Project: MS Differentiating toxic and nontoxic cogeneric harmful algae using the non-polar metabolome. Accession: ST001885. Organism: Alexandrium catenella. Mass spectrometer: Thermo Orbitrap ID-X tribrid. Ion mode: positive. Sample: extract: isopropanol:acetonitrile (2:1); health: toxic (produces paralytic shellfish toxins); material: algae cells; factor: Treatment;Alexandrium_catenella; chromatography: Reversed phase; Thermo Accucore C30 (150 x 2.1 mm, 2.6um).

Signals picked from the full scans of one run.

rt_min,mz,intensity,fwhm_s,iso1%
9.74,1377.313,1.8e6,4,101
9.75,1107.026,1.1e6,4,70
9.75,1088.958,8.2e5,4,74
9.75,1351.297,6.0e5,3,91
9.79,988.927,5.5e6,4,68
9.79,1059.005,6.8e5,4,65
9.80,1032.989,4.6e6,4,85
9.80,1047.005,3.9e6,4,73
9.81,967.866,3.2e6,4,64
9.82,936.896,2.3e6,4,64
9.84,876.802,3.5e6,2,65
9.84,922.786,3.5e6,2,68
9.84,848.770,2.7e6,2,60
9.84,822.755,2.5e6,2,55
9.84,850.786,2.3e6,2,61
9.84,894.755,2.3e6,2,65
9.84,896.770,1.6e6,2,60
9.84,868.739,1.6e6,2,71
9.84,968.770,1.5e6,4,60
9.84,794.724,9.3e5,3,64
9.84,886.692,9.1e5,4,61
9.84,948.802,8.9e5,4,68
9.84,940.739,7.2e5,3,-
9.95,990.942,1.1e6,4,62
10.06,922.786,7.9e5,2,79
10.06,848.770,7.3e5,2,55
10.06,822.755,6.4e5,2,53
10.12,876.802,7.6e5,3,59
10.12,850.786,6.4e5,2,50
10.18,1301.166,8.6e5,4,100
10.19,922.786,1.4e6,2,66
10.19,848.770,1.2e6,2,51
10.19,822.755,1.2e6,2,54
10.19,876.802,1.2e6,2,64
10.19,850.786,1.0e6,2,58
10.19,894.755,1.0e6,3,68
10.19,868.739,7.4e5,2,58
10.19,896.770,6.3e5,3,65
10.84,876.802,1.5e6,2,58
10.84,850.786,9.5e5,2,57
10.84,822.755,6.5e5,2,48
10.84,922.786,6.1e5,2,66
10.84,848.770,6.1e5,2,59
11.39,413.266,4.8e6,91,28
11.39,338.342,1.3e6,8,-
11.39,822.754,1.2e6,2,41
11.39,876.801,1.1e6,2,60
11.39,922.785,9.9e5,3,63
11.39,848.770,9.6e5,2,85
11.39,850.786,9.5e5,2,66
11.39,464.373,6.8e5,143,-
11.39,173.448,5.7e5,3,-
11.73,301.141,1.8e6,101,-
11.73,393.297,6.3e5,93,-
11.75,800.604,5.4e6,2,53
11.75,922.786,4.8e6,2,70
11.75,848.770,4.1e6,2,58
11.75,876.802,4.1e6,2,59
11.75,822.755,4.0e6,2,49
11.75,894.755,3.2e6,2,65
11.75,850.786,2.9e6,2,61
11.75,772.572,2.6e6,2,56
11.75,868.739,2.4e6,2,53
11.75,968.770,2.0e6,2,70
11.75,886.619,2.0e6,3,64
11.75,896.770,1.9e6,2,85
11.75,750.559,1.7e6,2,54
11.75,886.692,1.7e6,2,59
11.75,794.724,1.4e6,2,67
11.75,764.574,1.3e6,2,38
11.75,948.802,1.1e6,2,58
11.75,860.676,1.0e6,3,45
11.75,872.604,1.0e6,3,-
11.75,846.755,1.0e6,2,59
11.75,927.742,1.0e6,2,64
11.75,827.710,9.2e5,2,64
11.75,914.723,9.2e5,3,65
11.75,940.739,9.1e5,3,90
11.75,906.826,8.8e5,6,-
11.75,926.745,8.6e5,3,-
11.75,872.770,8.5e5,2,-
11.75,932.676,8.3e5,3,63
11.75,874.786,8.0e5,2,-
11.75,840.708,7.9e5,3,77
11.75,918.755,7.8e5,2,83
11.75,700.627,7.7e5,2,60
11.75,994.786,7.7e5,3,61
11.75,853.726,7.6e5,2,47
11.75,818.723,7.5e5,2,59
11.75,881.757,7.0e5,2,74
11.75,918.849,6.7e5,2,42
11.75,873.694,6.2e5,2,50
11.75,899.710,6.2e5,2,65
11.75,906.848,6.1e5,2,73
11.75,912.729,6.1e5,2,-
11.75,844.739,6.0e5,3,-
11.76,430.914,2.0e6,7,13
11.76,498.901,1.7e6,6,8
11.76,702.864,1.2e6,7,21
11.76,566.889,1.1e6,7,14
11.76,634.876,1.1e6,7,9
11.76,974.813,6.9e5,6,25
11.76,226.951,2.7e6,7,4
11.76,770.851,1.2e6,7,13
11.76,838.838,1.0e6,6,15
11.76,362.926,9.8e5,7,-
11.86,800.604,7.4e5,4,54
11.86,814.619,6.4e5,4,52
